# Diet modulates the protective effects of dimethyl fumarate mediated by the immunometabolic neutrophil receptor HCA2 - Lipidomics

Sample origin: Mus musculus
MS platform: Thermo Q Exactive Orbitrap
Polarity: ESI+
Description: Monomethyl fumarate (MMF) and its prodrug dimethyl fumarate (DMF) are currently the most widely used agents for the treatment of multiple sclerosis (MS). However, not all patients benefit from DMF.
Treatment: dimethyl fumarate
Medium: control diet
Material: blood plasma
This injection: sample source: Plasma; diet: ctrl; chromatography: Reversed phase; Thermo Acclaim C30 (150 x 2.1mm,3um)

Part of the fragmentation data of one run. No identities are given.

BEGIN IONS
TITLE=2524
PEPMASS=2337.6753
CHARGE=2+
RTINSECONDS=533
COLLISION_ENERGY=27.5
621.4883 68
622.4977 24
745.4819 51
746.4846 29
782.5741 86
783.5767 31
804.5581 100
805.5540 37
1963.1992 28
4119.0098 30
END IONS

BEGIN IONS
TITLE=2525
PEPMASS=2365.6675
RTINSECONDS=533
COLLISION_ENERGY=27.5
184.0739 100
185.0773 6
198.0893 10
478.3287 5
526.3323 12
621.4890 20
622.4933 7
745.4819 7
804.5582 9
1756.4495 5
END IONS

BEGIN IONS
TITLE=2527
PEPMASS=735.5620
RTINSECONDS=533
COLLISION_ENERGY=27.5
69.9381 3
86.0967 3
91.9493 20
91.9557 6
167.1623 3
184.0740 100
185.0776 37
186.0782 28
405.3982 3
465.5550 4
END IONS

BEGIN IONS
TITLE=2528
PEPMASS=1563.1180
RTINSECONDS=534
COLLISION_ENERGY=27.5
125.0002 3
184.0739 100
198.0894 2
782.5812 3
END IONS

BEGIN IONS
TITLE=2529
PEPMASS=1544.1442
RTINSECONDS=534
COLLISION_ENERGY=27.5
124.9997 5
169.5302 5
178.7922 5
184.0740 100
185.0768 15
186.0772 6
410.4733 7
485.9907 7
729.4227 8
1291.5601 8
END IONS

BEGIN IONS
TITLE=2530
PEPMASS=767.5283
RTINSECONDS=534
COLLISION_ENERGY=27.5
87.9566 3
91.9529 10
169.9874 2
184.0739 100
185.0775 10
247.9272 3
386.4470 3
449.3345 3
539.4836 3
626.5103 6
END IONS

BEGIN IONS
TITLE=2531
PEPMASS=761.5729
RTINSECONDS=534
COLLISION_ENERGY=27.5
86.0970 6
91.9498 5
184.0739 100
185.0775 35
186.0785 25
187.0823 2
END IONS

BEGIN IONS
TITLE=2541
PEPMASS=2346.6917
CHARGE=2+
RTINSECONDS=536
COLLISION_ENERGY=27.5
621.4872 19
745.4839 13
782.5700 100
783.5779 25
796.5873 7
804.5566 17
805.5686 12
1564.1290 18
1565.1481 10
3026.6990 7
END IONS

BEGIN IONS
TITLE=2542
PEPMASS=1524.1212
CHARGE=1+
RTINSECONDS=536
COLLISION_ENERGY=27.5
125.0003 3
184.0739 100
782.5747 3
END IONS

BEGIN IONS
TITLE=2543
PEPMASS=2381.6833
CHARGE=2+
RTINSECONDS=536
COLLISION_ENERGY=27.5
621.4872 99
622.4900 21
647.5029 22
745.4805 71
746.4802 16
771.4915 13
804.5543 100
805.5562 29
830.5718 20
831.5795 7
END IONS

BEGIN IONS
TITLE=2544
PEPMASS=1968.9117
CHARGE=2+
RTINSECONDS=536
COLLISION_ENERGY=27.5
621.4866 49
622.4913 27
745.4792 32
746.4776 16
782.5723 100
783.5745 40
804.5536 36
805.5595 30
808.5905 18
1564.1334 12
END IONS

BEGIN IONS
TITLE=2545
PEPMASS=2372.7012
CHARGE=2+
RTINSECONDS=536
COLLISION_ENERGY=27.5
621.4860 85
622.4902 45
745.4808 61
746.4811 32
782.5717 83
783.5771 32
804.5536 100
805.5556 62
808.5872 38
830.5649 25
END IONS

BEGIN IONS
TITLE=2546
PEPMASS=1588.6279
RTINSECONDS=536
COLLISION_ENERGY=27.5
125.0003 4
146.9821 9
184.0739 100
621.4873 22
622.4905 16
623.4933 6
647.5043 5
745.4824 6
746.4860 6
804.5536 5
END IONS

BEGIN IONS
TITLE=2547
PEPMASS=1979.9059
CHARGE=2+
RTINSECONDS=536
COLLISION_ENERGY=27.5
621.4877 100
622.4906 43
647.5024 21
745.4803 70
746.4818 27
782.5700 22
804.5538 89
805.5569 47
806.5576 15
830.5760 18
END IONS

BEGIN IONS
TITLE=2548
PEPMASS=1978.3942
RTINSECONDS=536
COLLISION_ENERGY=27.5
146.9821 22
184.0739 23
313.2766 6
599.5050 8
621.4874 100
622.4900 34
745.4811 42
746.4839 17
804.5548 36
805.5588 19
END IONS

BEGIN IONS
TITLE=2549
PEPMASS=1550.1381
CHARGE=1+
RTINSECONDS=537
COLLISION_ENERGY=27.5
124.9996 3
184.0739 100
END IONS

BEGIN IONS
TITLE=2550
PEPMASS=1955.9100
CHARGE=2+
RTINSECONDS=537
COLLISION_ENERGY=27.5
621.4893 22
622.4940 15
745.4829 17
782.5746 100
783.5746 35
804.5595 32
805.5633 20
1564.1440 11
1970.2587 11
3670.3643 12
END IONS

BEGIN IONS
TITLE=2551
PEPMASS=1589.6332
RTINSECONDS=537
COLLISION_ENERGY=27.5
124.9998 2
184.0739 100
198.0896 2
621.4901 3
622.4960 2
782.5774 2
END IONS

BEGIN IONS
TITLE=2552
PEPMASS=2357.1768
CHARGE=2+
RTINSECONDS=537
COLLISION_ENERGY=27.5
621.4884 78
622.4899 27
745.4802 68
746.4804 20
782.5748 17
783.5928 12
804.5553 100
805.5511 35
830.5732 15
3547.6077 13
END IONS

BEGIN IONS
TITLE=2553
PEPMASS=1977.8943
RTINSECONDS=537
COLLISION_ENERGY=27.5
146.9822 18
184.0737 25
198.0891 10
599.5092 9
621.4868 100
622.4882 32
745.4816 40
746.4871 10
804.5541 40
805.5555 11
END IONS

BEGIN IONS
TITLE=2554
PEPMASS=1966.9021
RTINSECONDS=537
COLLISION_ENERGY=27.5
146.9820 16
184.0739 100
198.0896 8
621.4861 60
622.4918 28
647.5049 8
745.4794 29
746.4789 13
804.5521 24
805.5620 8
END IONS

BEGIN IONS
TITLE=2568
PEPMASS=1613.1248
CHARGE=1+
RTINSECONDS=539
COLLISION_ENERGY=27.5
146.9816 53
184.0736 85
507.5988 18
507.6740 18
621.4880 100
622.4931 41
647.5004 99
648.5063 74
771.4964 26
772.5094 25
END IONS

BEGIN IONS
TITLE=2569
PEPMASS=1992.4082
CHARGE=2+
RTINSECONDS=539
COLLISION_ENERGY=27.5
597.4883 53
621.4924 62
647.5002 100
721.4819 49
745.4830 59
771.5011 65
780.5600 63
804.5582 92
805.5576 47
830.5739 95
END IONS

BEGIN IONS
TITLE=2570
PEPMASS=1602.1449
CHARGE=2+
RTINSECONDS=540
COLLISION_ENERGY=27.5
344.6602 45
400.7106 47
597.7249 51
647.5077 100
745.4901 51
771.5006 73
782.5662 67
1052.6169 49
1281.8713 50
1939.2064 54
END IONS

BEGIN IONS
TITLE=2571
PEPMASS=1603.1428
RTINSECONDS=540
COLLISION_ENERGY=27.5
184.0739 100
185.0777 6
198.0889 6
232.0314 5
267.6689 5
320.8633 5
333.9142 5
382.6479 5
1060.4786 7
1195.0433 6
END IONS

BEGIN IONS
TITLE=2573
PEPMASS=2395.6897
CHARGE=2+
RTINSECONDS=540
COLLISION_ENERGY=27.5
338.0428 46
647.5037 100
706.3957 70
780.5533 63
1109.1025 65
1257.9623 65
1625.0927 75
3110.2495 76
END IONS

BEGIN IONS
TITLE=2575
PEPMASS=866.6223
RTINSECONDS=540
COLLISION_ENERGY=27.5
86.0967 3
91.9507 18
104.1075 2
184.0740 100
813.2594 2
END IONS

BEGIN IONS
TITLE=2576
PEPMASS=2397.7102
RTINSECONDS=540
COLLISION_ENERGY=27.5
184.0742 77
200.7239 43
442.9825 63
647.5010 100
679.6874 64
783.3893 60
814.0099 58
END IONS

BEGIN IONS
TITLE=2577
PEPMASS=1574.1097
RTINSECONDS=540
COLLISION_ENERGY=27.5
167.1808 9
184.0739 100
262.4983 13
318.8505 10
344.0779 11
454.2071 12
538.8947 13
559.7129 15
652.3010 13
672.5867 15
END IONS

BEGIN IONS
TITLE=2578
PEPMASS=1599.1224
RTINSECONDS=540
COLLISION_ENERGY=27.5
129.8681 8
184.0739 100
624.6290 15
797.2402 17
837.8668 15
END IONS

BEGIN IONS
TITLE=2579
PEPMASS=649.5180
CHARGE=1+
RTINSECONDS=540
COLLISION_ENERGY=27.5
69.0704 78
79.0544 76
81.0702 78
91.0544 76
91.9488 72
91.9546 69
95.0861 100
107.0859 54
109.1020 58
121.1012 63
END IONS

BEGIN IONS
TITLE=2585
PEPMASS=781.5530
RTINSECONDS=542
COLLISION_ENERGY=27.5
86.0967 32
91.9510 8
146.9823 100
147.9858 5
184.0739 46
576.5087 18
597.4922 5
598.4909 39
722.4869 9
781.5538 5
END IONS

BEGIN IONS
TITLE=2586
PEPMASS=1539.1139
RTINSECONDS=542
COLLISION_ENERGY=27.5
146.9822 100
184.0739 69
575.5049 24
576.5093 13
597.4874 95
598.4911 45
721.4812 51
722.4821 28
780.5527 40
781.5573 25
END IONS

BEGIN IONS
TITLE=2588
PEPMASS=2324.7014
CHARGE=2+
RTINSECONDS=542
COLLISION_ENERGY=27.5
597.4865 31
598.4929 22
721.4792 29
722.4821 30
758.5712 100
759.5812 18
780.5529 51
781.5566 45
782.5560 29
808.5818 39
END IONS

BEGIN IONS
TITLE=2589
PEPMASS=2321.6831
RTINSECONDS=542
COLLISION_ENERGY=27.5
184.0740 63
198.0898 16
575.5042 17
597.4876 100
598.4927 25
647.5034 15
721.4794 63
722.4856 20
780.5536 70
781.5543 22
END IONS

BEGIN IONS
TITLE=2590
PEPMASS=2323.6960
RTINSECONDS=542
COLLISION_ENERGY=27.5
184.0739 100
198.0902 8
575.5082 8
597.4878 25
598.4904 13
721.4796 18
722.4836 11
758.5710 5
780.5532 20
781.5567 13
END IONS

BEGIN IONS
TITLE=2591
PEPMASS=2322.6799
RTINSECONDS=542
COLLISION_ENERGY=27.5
184.0739 100
198.0895 19
575.5073 24
597.4877 100
598.4916 44
647.5030 28
721.4799 61
722.4837 27
780.5537 79
781.5591 44
END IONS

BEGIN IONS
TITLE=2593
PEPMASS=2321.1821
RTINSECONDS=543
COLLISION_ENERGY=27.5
184.0740 82
198.0893 23
575.5084 22
597.4882 100
598.4942 24
647.5047 20
721.4806 58
722.4875 18
780.5555 83
781.5594 23
END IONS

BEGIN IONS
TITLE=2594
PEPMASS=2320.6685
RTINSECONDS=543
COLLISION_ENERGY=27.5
184.0739 100
198.0894 20
575.5084 18
597.4873 70
621.4894 22
721.4777 40
722.4835 11
780.5555 65
781.5557 14
804.5493 17
END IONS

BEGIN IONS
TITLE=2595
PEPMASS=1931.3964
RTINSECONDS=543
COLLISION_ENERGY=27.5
146.9821 20
184.0739 100
575.5028 13
597.4888 36
598.4910 15
721.4767 20
722.4888 10
758.5759 7
780.5573 26
781.5543 11
END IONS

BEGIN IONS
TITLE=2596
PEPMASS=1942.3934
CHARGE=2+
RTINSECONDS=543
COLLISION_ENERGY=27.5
575.5046 13
597.4892 57
598.4889 13
647.5065 13
721.4810 59
722.4857 19
771.4915 16
780.5539 100
781.5589 23
830.5763 15
END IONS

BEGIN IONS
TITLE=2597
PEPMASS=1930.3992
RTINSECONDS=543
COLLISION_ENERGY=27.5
146.9823 41
184.0739 62
575.5093 23
597.4869 100
598.4921 33
621.4868 31
721.4858 57
722.4894 20
780.5519 69
781.5594 22
END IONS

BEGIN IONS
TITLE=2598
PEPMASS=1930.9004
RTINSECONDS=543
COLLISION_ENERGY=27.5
146.9821 51
184.0740 100
575.5053 24
597.4862 84
598.4893 31
621.4894 21
721.4816 42
722.4802 20
780.5536 59
781.5590 19
END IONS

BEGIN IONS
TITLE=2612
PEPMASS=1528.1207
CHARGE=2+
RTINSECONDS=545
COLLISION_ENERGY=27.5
502.3306 40
575.5057 23
597.4872 83
598.4904 31
721.4796 67
722.4830 27
758.5726 46
759.5765 20
780.5532 100
781.5557 48
END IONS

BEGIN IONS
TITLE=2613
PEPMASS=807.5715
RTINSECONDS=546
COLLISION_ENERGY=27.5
86.0968 6
146.9824 4
184.0740 100
185.0776 12
END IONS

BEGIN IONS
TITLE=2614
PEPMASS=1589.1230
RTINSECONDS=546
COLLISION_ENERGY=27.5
146.9820 37
184.0741 100
305.6146 15
524.9034 17
575.4993 19
597.4869 19
647.5027 29
648.5135 20
772.5107 19
990.0850 17
END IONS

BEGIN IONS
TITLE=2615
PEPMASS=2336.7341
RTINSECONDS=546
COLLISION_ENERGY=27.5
166.1371 18
169.8604 17
184.0742 100
188.8563 14
383.4896 23
807.2629 23
1404.3436 27
END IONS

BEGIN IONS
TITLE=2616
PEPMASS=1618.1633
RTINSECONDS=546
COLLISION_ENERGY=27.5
184.0739 100
304.5825 4
362.5375 5
403.2979 6
408.3431 5
412.3860 5
510.3780 6
531.2646 6
550.2289 6
1495.8967 7
END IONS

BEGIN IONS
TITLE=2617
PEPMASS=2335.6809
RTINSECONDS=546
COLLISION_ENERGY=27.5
184.0736 100
198.0885 36
597.4875 99
598.4883 44
648.4948 30
721.4846 50
722.4839 49
780.0784 30
780.5552 86
1118.0581 33
END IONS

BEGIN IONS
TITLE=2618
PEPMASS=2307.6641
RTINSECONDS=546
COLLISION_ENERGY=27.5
184.0741 100
198.0907 21
478.3318 30
502.3327 34
575.5065 12
597.4888 38
721.4802 19
780.5568 29
804.9565 12
1324.7598 12
END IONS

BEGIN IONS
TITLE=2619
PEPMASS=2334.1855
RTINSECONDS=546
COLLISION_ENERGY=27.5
184.0737 100
503.3321 38
575.5014 35
597.4897 90
721.4861 65
780.5569 52
943.0453 35
1410.9371 42
1761.7784 44
1793.7445 44
END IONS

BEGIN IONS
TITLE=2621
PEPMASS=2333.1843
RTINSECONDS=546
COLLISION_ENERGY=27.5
184.0735 100
198.0892 37
203.7174 40
310.2629 44
744.4903 54
751.6877 63
960.1378 56
1092.0967 61
1170.2371 53
END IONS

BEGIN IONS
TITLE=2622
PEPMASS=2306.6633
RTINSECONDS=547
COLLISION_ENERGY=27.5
184.0739 100
198.0891 43
478.3315 27
502.3315 30
597.4891 49
649.4264 22
721.4836 33
780.5537 42
1537.4818 18
1589.0670 18
END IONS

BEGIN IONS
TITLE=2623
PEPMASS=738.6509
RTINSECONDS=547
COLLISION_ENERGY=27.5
86.0966 3
91.9482 4
91.9542 4
94.9039 2
184.0739 100
410.7159 3
437.8816 2
551.1343 3
END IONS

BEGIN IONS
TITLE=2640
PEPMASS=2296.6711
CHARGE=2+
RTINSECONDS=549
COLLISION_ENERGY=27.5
575.5051 12
597.4873 57
598.4905 11
721.4804 55
722.4833 11
772.5884 4
780.5539 100
781.5563 23
1538.1193 10
1539.1184 4
END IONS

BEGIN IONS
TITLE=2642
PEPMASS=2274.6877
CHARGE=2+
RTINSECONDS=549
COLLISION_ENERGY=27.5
507.7022 3
651.9412 2
758.5720 100
759.5757 23
772.5888 7
1149.4802 2
1516.1377 19
1517.1268 10
END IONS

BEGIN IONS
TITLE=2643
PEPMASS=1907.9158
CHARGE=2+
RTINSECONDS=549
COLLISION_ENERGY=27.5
502.3317 18
575.5058 17
597.4863 72
598.4919 32
721.4800 60
722.4852 35
758.5725 73
759.5785 32
780.5540 100
781.5569 65
END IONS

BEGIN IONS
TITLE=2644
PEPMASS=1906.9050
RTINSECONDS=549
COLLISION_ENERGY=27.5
146.9822 11
184.0739 100
502.3311 7
575.5071 7
597.4863 26
598.4902 7
721.4800 19
758.5698 7
780.5533 23
781.5544 7
END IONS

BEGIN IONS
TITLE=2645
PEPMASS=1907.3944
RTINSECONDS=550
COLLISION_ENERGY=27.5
146.9823 10
184.0739 100
198.0895 7
597.4860 22
598.4916 9
721.4805 14
722.4867 6
758.5729 7
780.5528 16
781.5585 7
END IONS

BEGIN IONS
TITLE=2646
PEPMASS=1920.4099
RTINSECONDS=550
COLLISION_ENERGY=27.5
146.9822 25
184.0739 100
575.5060 9
597.4873 37
598.4909 26
599.4915 9
721.4803 20
722.4843 17
780.5548 25
781.5562 20
END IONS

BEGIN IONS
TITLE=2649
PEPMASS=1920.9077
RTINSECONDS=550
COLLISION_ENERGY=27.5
146.9822 15
184.0739 100
198.0895 6
597.4871 21
598.4914 13
599.4941 6
721.4821 10
722.4842 8
780.5530 12
781.5577 11
END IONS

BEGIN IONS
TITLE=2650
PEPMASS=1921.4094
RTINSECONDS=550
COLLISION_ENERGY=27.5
146.9822 8
184.0739 100
185.0780 6
198.0895 7
597.4854 9
598.4893 8
721.4808 5
722.4886 5
780.5493 6
781.5540 5
END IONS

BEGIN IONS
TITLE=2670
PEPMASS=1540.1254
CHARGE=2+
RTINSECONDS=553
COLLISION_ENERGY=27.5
597.4867 100
598.4908 84
599.4930 31
721.4802 71
722.4830 67
723.4875 28
758.5715 60
780.5540 97
781.5573 97
782.5673 95
END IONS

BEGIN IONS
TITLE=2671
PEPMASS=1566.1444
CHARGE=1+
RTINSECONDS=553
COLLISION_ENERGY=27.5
146.9822 11
184.0740 100
198.0896 3
597.4870 5
598.4905 6
623.5026 6
624.5062 6
722.4840 3
748.4983 3
780.5539 3
END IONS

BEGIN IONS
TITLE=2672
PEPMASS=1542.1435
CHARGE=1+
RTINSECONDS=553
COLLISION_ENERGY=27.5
125.0001 3
184.0739 100
END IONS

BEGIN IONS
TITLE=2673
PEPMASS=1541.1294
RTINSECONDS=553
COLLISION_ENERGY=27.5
125.0001 3
146.9822 4
184.0739 100
185.0773 4
198.0895 3
502.3311 2
597.4866 3
END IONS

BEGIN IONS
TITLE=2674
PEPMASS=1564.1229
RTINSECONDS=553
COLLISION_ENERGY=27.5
146.9822 90
184.0739 80
575.5051 26
597.4873 100
601.5209 20
623.5028 93
721.4804 50
747.4951 48
780.5537 47
806.5685 44
END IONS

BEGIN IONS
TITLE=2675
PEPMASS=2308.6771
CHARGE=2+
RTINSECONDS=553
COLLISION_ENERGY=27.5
575.5058 11
597.4874 60
598.4915 13
623.5026 13
721.4799 53
722.4827 13
747.4944 9
780.5536 100
781.5568 26
806.5682 17
END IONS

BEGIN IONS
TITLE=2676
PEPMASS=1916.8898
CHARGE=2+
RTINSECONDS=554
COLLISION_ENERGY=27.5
575.5051 15
597.4871 74
598.4899 20
721.4803 59
722.4851 18
772.5893 4
780.5541 100
781.5575 31
1538.1097 7
1539.1132 5
END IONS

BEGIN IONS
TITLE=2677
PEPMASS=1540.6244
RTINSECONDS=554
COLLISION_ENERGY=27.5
125.0002 3
146.9821 10
184.0739 100
198.0894 4
597.4867 7
598.4898 6
721.4811 4
722.4820 3
780.5508 3
782.5655 3
END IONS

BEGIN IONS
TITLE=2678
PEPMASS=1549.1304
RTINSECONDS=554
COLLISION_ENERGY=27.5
124.9997 3
146.9819 2
184.0739 100
185.0771 7
198.0892 4
502.3329 4
597.4854 2
758.5757 3
END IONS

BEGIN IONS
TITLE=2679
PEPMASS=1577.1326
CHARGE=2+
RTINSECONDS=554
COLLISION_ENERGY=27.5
597.4878 68
598.4875 26
601.5223 23
623.5026 96
624.5096 21
721.4823 55
722.4836 23
747.4946 75
780.5535 79
806.5691 100
END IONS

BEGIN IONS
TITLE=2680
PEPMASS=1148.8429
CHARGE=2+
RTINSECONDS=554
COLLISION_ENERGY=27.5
184.0740 100
382.6480 18
597.4839 19
707.3658 17
721.4887 21
781.5467 19
907.8774 20
1011.6166 21
1185.1028 22
1800.7346 21
END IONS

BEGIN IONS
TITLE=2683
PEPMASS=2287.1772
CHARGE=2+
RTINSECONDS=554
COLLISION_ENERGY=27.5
317.7517 24
469.6360 29
546.0849 35
585.7206 29
721.4781 35
758.5735 90
759.5730 49
780.5496 100
2552.1660 43
END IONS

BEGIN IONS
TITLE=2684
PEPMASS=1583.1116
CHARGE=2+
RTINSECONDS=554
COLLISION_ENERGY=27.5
222.5300 15
411.4502 18
502.3284 100
597.4828 28
780.5566 24
1071.2014 23
2875.7493 25
END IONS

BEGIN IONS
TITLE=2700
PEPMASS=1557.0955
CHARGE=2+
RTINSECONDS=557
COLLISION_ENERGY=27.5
478.3301 37
502.3307 100
503.3364 32
597.4879 24
780.5573 32
806.5698 23
1177.3209 22
1177.8235 75
1178.3250 28
1557.0923 32
END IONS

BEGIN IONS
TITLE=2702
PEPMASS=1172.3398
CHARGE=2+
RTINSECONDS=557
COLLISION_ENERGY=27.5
575.5038 21
597.4870 100
598.4905 32
623.5027 54
721.4807 64
722.4836 20
747.4963 29
780.5541 74
781.5566 27
806.5687 36
END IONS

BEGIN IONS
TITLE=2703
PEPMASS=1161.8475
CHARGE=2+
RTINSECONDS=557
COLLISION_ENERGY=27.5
184.0741 100
575.4993 14
597.4891 24
598.4910 34
721.4840 25
780.5541 23
781.5586 22
1347.0000 15
1752.0714 15
1767.1305 18
END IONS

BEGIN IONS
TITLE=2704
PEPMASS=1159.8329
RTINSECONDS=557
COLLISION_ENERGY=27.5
86.0966 35
91.9478 11
91.9541 22
146.9821 100
575.5035 23
597.4868 90
598.4912 21
721.4763 36
722.4807 11
780.5576 22
END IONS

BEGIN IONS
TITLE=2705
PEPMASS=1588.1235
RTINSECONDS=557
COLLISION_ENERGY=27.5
146.9824 100
184.0740 52
597.4836 65
621.4902 49
623.5063 53
647.5109 27
721.4829 38
747.4946 37
780.5522 27
806.5737 36
END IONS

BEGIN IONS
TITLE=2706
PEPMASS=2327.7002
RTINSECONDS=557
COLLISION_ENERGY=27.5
184.0739 100
597.4890 12
598.4894 7
623.4968 9
721.4837 7
722.4866 5
758.5770 5
780.5517 9
781.5541 8
806.5684 7
END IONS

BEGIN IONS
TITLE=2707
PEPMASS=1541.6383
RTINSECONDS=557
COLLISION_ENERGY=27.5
125.0002 2
184.0739 100
784.5859 2
END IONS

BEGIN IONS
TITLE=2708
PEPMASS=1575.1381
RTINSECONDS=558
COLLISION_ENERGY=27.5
146.9814 8
184.0739 100
185.0775 6
478.3235 3
597.4896 6
623.5014 7
721.4733 4
990.1755 4
1013.7072 3
1295.7943 4
END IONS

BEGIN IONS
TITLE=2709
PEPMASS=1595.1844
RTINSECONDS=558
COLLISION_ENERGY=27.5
124.9997 4
146.9818 9
184.0739 100
185.0773 14
186.0780 5
597.4897 7
623.5020 6
624.5089 4
721.4842 4
1407.6440 3
END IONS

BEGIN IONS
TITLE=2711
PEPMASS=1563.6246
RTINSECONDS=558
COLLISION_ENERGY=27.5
146.9822 94
184.0737 34
575.5085 25
597.4874 100
621.4890 32
623.5023 69
721.4780 51
747.4963 33
780.5499 45
806.5707 35
END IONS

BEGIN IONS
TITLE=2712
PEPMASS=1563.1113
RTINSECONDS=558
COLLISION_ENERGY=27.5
146.9820 96
184.0735 57
597.4865 100
598.4904 27
621.4886 73
623.5057 61
721.4793 67
747.5029 30
780.5554 65
806.5789 21
END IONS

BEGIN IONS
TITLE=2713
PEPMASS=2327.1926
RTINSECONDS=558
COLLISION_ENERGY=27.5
184.0739 100
597.4901 18
598.4949 7
623.5038 12
721.4822 10
747.5020 6
780.5571 9
781.5530 10
806.5700 9
807.5764 7
END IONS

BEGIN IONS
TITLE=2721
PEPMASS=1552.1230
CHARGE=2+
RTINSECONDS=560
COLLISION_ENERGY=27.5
575.5070 18
597.4874 100
598.4913 42
623.5021 38
721.4803 70
722.4808 27
747.4945 25
780.5538 97
781.5585 40
806.5681 32
END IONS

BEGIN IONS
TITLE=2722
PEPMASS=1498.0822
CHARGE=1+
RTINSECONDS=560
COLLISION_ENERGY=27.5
125.0003 3
184.0739 100
185.0773 5
758.5663 3
759.5756 2
END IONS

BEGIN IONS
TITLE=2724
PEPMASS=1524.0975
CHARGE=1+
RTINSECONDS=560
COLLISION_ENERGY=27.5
125.0002 3
184.0739 100
758.5579 2
END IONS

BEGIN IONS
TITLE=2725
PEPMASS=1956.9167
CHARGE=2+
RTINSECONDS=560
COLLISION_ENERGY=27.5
597.4873 51
623.5028 79
624.5059 25
721.4800 50
747.4961 63
748.4989 19
780.5538 79
781.5573 32
806.5701 100
807.5711 38
END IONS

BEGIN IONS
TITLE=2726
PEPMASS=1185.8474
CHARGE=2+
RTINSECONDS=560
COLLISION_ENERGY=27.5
597.4870 48
601.5211 19
623.5026 100
624.5068 29
721.4802 29
747.4958 57
748.4991 17
780.5532 35
806.5697 72
807.5742 23
END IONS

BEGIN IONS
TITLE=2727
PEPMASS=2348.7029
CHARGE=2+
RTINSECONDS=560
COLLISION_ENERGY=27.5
597.4877 48
623.5041 69
624.5068 25
721.4767 37
747.4967 63
748.4999 20
780.5544 81
781.5592 30
806.5708 100
807.5739 32
END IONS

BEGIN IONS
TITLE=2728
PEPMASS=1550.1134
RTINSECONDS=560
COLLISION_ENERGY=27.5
124.9998 3
184.0739 100
784.5908 5
END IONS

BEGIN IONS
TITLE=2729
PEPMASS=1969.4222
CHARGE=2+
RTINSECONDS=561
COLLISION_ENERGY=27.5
597.4860 42
623.5023 82
624.5070 21
721.4778 35
747.4969 79
748.5021 18
780.5545 63
781.5570 28
806.5692 100
807.5723 37
END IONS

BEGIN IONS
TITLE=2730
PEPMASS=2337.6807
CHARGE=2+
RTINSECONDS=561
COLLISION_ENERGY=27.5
597.4888 67
598.4888 29
623.5026 74
624.5031 27
721.4793 63
747.4958 54
780.5549 100
781.5569 55
806.5706 91
807.5737 48
END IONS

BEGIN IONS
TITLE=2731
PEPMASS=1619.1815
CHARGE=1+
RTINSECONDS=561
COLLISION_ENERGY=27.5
124.9998 4
146.9818 9
184.0739 100
185.0767 5
198.0895 3
510.6962 3
547.9464 3
623.5052 7
806.5732 4
END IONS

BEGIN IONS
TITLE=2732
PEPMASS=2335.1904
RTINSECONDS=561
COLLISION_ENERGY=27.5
184.0740 100
198.0892 31
575.5039 32
597.4884 82
598.4922 37
623.5035 67
721.4799 58
747.4993 45
780.5546 92
806.5693 51
END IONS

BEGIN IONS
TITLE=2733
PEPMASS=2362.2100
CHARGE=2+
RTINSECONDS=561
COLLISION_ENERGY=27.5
597.4835 39
598.4890 19
623.5026 69
721.4769 41
747.4941 74
748.5021 22
780.5542 86
781.5580 31
806.5695 100
807.5692 50
END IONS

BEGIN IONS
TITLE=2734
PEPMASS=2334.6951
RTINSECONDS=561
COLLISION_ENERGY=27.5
184.0740 100
575.5067 24
597.4860 64
598.4922 20
623.5034 43
721.4833 52
747.4973 24
780.5488 48
781.5544 21
806.5694 36
END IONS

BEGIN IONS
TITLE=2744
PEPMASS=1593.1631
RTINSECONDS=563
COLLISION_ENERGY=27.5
146.9823 11
184.0740 100
185.0773 6
198.0897 3
623.5053 10
624.5059 7
625.5090 6
747.4999 5
806.5713 4
808.5859 3
END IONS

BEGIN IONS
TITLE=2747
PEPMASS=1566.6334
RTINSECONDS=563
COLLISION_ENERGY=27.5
146.9823 17
184.0740 100
597.4871 9
598.4908 9
623.5038 10
624.5056 8
721.4845 4
722.4833 5
780.5529 4
781.5617 4
END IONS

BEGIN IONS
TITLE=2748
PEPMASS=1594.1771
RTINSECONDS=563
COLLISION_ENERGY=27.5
146.9823 20
184.0740 100
185.0768 8
597.4886 10
601.5209 4
623.5063 18
624.5085 7
721.4860 5
747.4955 10
806.5694 8
END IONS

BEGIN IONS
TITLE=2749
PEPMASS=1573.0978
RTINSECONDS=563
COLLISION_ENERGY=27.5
146.9822 52
184.0740 100
597.4893 24
623.4991 51
624.5032 34
721.4832 18
747.4938 24
748.5022 21
780.5599 17
806.5681 20
END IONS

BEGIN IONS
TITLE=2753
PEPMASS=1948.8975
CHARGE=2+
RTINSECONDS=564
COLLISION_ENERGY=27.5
597.4889 66
598.4905 38
623.5016 64
624.5077 36
721.4866 69
722.4885 32
747.5052 38
780.5521 100
781.5596 54
806.5703 68
END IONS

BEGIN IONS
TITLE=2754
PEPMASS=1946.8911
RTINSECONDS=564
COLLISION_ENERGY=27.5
146.9823 50
184.0740 100
597.4851 44
598.4938 26
623.5047 26
721.4811 26
747.5024 20
780.5591 29
806.5747 24
807.5779 19
END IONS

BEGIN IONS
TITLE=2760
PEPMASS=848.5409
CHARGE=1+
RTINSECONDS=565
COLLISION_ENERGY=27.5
86.0967 33
91.9486 11
91.9549 7
146.9823 100
184.0739 55
185.0776 13
575.5052 24
597.4877 87
721.4802 30
780.5521 25
END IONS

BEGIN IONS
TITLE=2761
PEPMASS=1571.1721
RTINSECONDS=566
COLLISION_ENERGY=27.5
146.9817 11
184.0740 100
185.0774 12
186.0784 4
592.5341 4
597.4887 5
623.4982 4
635.5033 5
721.4734 4
1377.7792 4
END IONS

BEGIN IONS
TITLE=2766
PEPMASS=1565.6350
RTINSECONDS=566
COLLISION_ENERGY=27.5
146.9823 82
184.0740 100
597.4883 44
598.4910 38
623.5022 57
624.5068 41
721.4774 23
747.4965 20
780.5480 23
807.5729 22
END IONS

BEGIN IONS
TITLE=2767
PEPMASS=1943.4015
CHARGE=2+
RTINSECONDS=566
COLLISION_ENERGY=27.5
597.4871 70
623.5065 52
716.5278 29
721.4813 63
747.4987 27
775.6032 43
780.5507 100
781.5591 53
806.5659 63
807.5805 24
END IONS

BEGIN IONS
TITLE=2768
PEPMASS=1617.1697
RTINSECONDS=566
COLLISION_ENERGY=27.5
146.9822 48
184.0741 100
383.8525 9
532.9336 10
597.4929 20
621.3155 12
623.5083 19
650.5319 12
721.4824 14
773.5162 12
END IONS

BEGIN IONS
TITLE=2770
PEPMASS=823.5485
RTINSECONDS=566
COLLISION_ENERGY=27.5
86.0968 10
91.9484 4
91.9542 5
162.9564 9
180.0897 3
184.0740 100
185.0777 26
186.0783 20
191.9951 3
412.8009 3
END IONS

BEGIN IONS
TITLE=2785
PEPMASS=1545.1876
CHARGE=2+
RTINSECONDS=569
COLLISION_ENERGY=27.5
592.5344 60
593.5327 28
623.5035 26
716.5230 64
717.5289 30
753.6198 25
775.5999 100
776.5989 71
792.5953 48
806.5681 36
END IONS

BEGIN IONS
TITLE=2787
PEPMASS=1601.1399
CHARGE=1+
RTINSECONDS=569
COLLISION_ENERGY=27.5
146.9821 41
184.0737 100
592.5347 12
597.4900 27
623.5076 11
635.5042 13
716.5248 20
780.5558 22
806.5701 14
1108.4487 14
END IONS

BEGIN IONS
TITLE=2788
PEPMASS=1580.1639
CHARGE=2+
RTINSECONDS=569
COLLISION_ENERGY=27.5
338.1549 25
350.3108 23
456.4369 26
592.5323 73
597.4828 45
716.5284 65
721.4749 48
775.6018 100
776.5950 36
796.5778 39
END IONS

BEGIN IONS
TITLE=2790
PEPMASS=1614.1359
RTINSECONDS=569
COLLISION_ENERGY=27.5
146.9824 61
184.0739 100
592.5350 19
623.5041 44
647.5074 54
673.5261 15
716.5241 19
747.4958 19
806.5754 23
1542.3026 19
END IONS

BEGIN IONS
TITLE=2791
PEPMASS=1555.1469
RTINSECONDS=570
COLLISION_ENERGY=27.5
146.9816 11
184.0740 100
185.0769 6
198.0888 5
530.4763 4
592.5339 7
614.7429 5
775.5931 9
996.8420 5
1420.5360 6
END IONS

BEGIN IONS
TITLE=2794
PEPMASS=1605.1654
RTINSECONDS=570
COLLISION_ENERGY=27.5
146.9818 14
184.0739 100
185.0777 5
575.5015 12
576.5148 9
576.7354 6
592.5307 9
647.5110 6
981.1359 6
1161.4711 6
END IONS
